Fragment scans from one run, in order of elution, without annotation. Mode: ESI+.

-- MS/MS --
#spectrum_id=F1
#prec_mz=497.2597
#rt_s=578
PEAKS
494.5660|100,495.5684|32

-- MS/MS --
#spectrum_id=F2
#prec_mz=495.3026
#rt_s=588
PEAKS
494.5653|100,495.2942|10,495.5682|42

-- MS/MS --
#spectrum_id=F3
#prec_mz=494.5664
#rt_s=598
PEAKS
184.0696|6,494.5674|100

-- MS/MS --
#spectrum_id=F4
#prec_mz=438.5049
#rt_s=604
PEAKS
242.2841|3,438.5034|100

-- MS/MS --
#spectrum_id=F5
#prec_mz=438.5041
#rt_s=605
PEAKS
203.0548|3,438.5026|100

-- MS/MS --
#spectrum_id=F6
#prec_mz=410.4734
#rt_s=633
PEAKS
410.4735|100

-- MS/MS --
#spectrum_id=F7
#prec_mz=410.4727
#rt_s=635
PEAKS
410.4738|100

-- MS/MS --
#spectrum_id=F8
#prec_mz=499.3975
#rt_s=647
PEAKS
499.3202|5,499.3981|100

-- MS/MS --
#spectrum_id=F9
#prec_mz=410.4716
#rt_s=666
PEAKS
410.4731|100

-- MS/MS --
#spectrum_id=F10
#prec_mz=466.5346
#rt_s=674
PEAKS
466.5357|100

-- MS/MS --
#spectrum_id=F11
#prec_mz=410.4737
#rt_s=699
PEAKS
410.4244|8,410.4721|100

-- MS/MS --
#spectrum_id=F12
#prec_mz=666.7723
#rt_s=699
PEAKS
481.3045|11,622.0350|11,666.7690|100

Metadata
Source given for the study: food fermentation metagenome
Instrument: maXis
Food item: bamboo mountain
Extract: ethanol
Material: Oolong tea
Method: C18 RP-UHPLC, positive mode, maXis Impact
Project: GFOP - Food - Plate6 chocolate tea egg
MassIVE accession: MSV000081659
